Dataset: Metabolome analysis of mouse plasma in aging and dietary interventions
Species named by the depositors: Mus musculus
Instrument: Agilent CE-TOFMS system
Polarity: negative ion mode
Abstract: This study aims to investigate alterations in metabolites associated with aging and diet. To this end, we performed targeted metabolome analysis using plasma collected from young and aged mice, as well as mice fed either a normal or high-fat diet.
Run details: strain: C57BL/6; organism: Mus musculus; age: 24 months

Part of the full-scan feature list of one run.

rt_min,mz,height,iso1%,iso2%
12.13,60.673,3.6e3,-,-
12.14,60.185,7.1e3,-,-
12.14,61.765,1.6e3,-,-
12.14,106.022,1.5e3,-,-
12.15,122.106,1.4e3,-,-
12.18,122.038,3.0e3,-,-
12.19,60.605,3.8e3,-,-
12.19,123.990,2.1e3,-,-
12.19,118.376,2.1e3,-,-
12.21,120.492,4.5e3,-,-
12.21,121.343,2.2e3,-,-
12.21,75.980,2.1e3,-,-
12.22,61.788,1.6e3,-,-
12.23,120.786,3.1e3,-,-
12.23,60.923,2.8e3,-,-
12.24,121.561,1.8e3,-,-
12.25,120.454,4.6e3,-,-
12.25,61.893,1.5e3,-,-
12.27,62.070,1.5e3,-,-
12.28,92.191,3.9e3,-,-
12.28,61.273,2.3e3,-,-
12.30,123.990,2.3e3,-,-
12.30,118.724,2.0e3,-,-
12.30,121.792,1.7e3,-,-
12.31,61.163,2.7e3,-,-
12.31,92.403,2.2e3,-,-
12.31,118.756,1.7e3,-,-
12.31,96.974,1.5e3,-,-
12.32,120.174,8.4e3,-,-
12.32,137.048,1.8e3,-,-
12.32,144.992,1.4e3,-,-
12.33,58.652,4.1e3,-,-
12.33,60.619,3.9e3,-,-
12.33,121.985,1.5e3,-,-
12.34,134.048,2.0e3,-,-
12.34,61.537,1.9e3,-,-
12.34,155.000,1.4e3,-,-
12.35,92.448,1.9e3,-,-
12.38,60.338,5.3e3,-,-
12.38,120.806,3.1e3,-,-
12.38,123.994,2.1e3,-,-
12.39,118.313,2.2e3,-,-
12.39,61.578,1.9e3,-,-
12.39,77.023,1.5e3,-,-
12.40,118.490,1.9e3,-,-
12.40,121.471,1.9e3,-,-
12.40,61.720,1.6e3,-,-
12.41,61.674,1.7e3,-,-
12.43,118.452,2.0e3,-,-
12.44,68.997,4.6e3,-,-
12.44,118.034,2.0e3,-,-
12.45,118.896,1.6e3,-,-
12.45,137.044,1.6e3,-,-
12.47,92.133,8.1e3,-,-
12.47,92.163,4.1e3,-,-
12.47,118.718,1.8e3,-,-
12.48,59.960,7.9e3,-,-
12.48,118.224,2.2e3,-,-
12.49,122.048,3.1e3,-,-
12.49,118.630,2.0e3,-,-
12.50,58.821,4.4e3,-,-
12.50,61.163,2.6e3,-,-
12.51,121.549,1.8e3,-,-
12.52,92.314,2.6e3,-,-
12.52,682.022,2.0e3,-,-
12.52,118.883,1.8e3,-,-
12.53,61.428,2.0e3,-,-
12.53,194.984,1.6e3,-,-
12.54,60.185,7.1e3,-,-
12.54,121.253,2.4e3,-,-
12.54,121.933,1.5e3,-,-
12.57,61.113,3.0e3,-,-
12.58,120.965,2.7e3,-,-
12.58,61.136,2.6e3,-,-
12.60,120.276,5.7e3,-,-
12.60,118.680,1.9e3,-,-
12.61,118.737,1.9e3,-,-
12.61,106.018,1.8e3,-,-
12.63,120.460,4.9e3,-,-
12.63,120.754,3.2e3,-,-
12.63,118.376,2.1e3,-,-
12.63,61.537,1.8e3,-,-
12.64,58.812,4.3e3,-,-
12.64,120.627,3.7e3,-,-
12.64,89.024,1.6e3,-,-
12.64,61.829,1.5e3,-,-
12.65,60.542,4.0e3,-,-
12.67,120.588,3.8e3,-,-
12.68,91.037,1.5e3,-,-
12.68,77.024,1.5e3,-,-
12.69,59.951,7.9e3,-,-
12.69,92.214,3.7e3,-,-
12.69,137.044,1.7e3,-,-
12.69,155.005,1.5e3,-,-
12.70,61.766,1.5e3,-,-
12.71,121.254,2.4e3,-,-
12.72,121.138,3.0e3,-,-
12.72,123.990,2.1e3,-,-
12.72,121.561,1.9e3,-,-
12.76,60.167,7.3e3,-,-
12.76,61.091,3.3e3,-,-
12.76,106.022,1.7e3,-,-
12.77,120.883,2.9e3,-,-
12.77,121.452,2.1e3,-,-
12.78,118.060,2.0e3,-,-
12.78,61.697,1.6e3,-,-
12.79,96.970,1.7e3,-,-
12.80,59.842,1.0e4,-,-
12.80,61.619,1.8e3,-,-
12.81,120.243,6.4e3,-,-
12.81,92.163,4.4e3,-,-
12.83,60.601,3.6e3,-,-
12.83,121.375,2.1e3,-,-
12.84,120.174,8.6e3,-,-
12.84,120.333,5.3e3,-,-
12.86,96.974,1.4e3,-,-
12.87,92.292,2.6e3,-,-
12.88,61.368,2.1e3,-,-
12.88,118.985,1.8e3,-,-
12.90,120.601,3.8e3,-,-
12.90,122.047,2.7e3,-,-
12.91,96.970,1.7e3,-,-
12.92,119.989,6.8e3,-,-
12.92,120.627,3.6e3,-,-
12.92,61.492,1.8e3,-,-
12.92,61.656,1.6e3,-,-
12.93,60.185,7.0e3,-,-
12.93,134.044,2.4e3,-,-
12.93,118.604,2.0e3,-,-
12.93,121.831,1.7e3,-,-
12.93,137.048,1.6e3,-,-
12.94,119.938,7.5e3,-,-
12.94,58.826,4.4e3,-,-
12.96,58.938,4.7e3,-,-
12.96,118.313,2.2e3,-,-
12.96,92.499,1.6e3,-,-
12.97,121.485,2.0e3,-,-
12.98,92.264,2.8e3,-,-
12.98,120.985,2.7e3,-,-
12.98,62.025,2.5e3,-,-
13.00,60.542,4.1e3,-,-
13.00,120.953,2.7e3,-,-
13.00,194.984,1.5e3,-,-
13.01,60.122,9.0e3,-,-
13.01,60.167,7.4e3,-,-
13.01,61.555,1.8e3,-,-
13.01,61.702,1.6e3,-,-
13.01,144.996,1.4e3,-,-
13.02,91.035,1.6e3,-,-
13.02,73.029,1.4e3,-,-
13.03,92.342,2.3e3,-,-
13.03,77.024,1.5e3,-,-
13.04,155.000,1.6e3,-,-
13.06,60.456,4.5e3,-,-
13.07,62.028,2.7e3,-,-
13.07,118.972,1.8e3,-,-
13.08,58.910,4.1e3,-,-
13.08,61.647,1.6e3,-,-
13.08,121.805,1.5e3,-,-
13.08,61.875,1.5e3,-,-
13.09,58.942,4.7e3,-,-
13.09,123.991,2.1e3,-,-
13.10,58.679,4.2e3,-,-
13.10,61.091,3.5e3,-,-
13.10,61.930,1.4e3,-,-
13.10,61.948,1.4e3,-,-
13.11,60.185,7.1e3,-,-
13.11,91.004,4.5e3,-,-
13.11,92.192,3.8e3,-,-
13.12,92.163,4.2e3,-,-
13.12,120.921,2.9e3,-,-
13.13,75.980,2.0e3,-,-
13.14,60.293,5.6e3,-,-
13.16,171.006,6.3e3,-,-
13.17,60.212,6.8e3,-,-
13.17,60.610,3.8e3,-,-
13.17,120.735,3.2e3,-,-
13.18,60.122,9.0e3,-,-
13.18,60.167,7.1e3,-,-
13.18,61.455,2.0e3,-,-
13.18,137.044,1.7e3,-,-
13.18,121.818,1.6e3,-,-
13.18,61.793,1.5e3,-,-
13.19,60.248,6.2e3,-,-
13.19,60.583,3.9e3,-,-
13.19,118.478,2.1e3,-,-
13.20,60.846,2.9e3,-,-
13.20,96.974,1.5e3,-,-
13.21,92.315,2.5e3,-,-
13.21,123.994,1.9e3,-,-
13.22,92.148,7.7e3,-,-
13.22,106.022,1.8e3,-,-
13.23,118.686,1.8e3,-,-
13.23,121.741,1.7e3,-,-
13.25,187.096,3.2e3,-,-
13.25,60.777,3.1e3,-,-
13.25,120.870,2.8e3,-,-
13.25,122.145,1.5e3,-,-
13.26,118.876,1.7e3,-,-
13.26,91.036,1.5e3,-,-
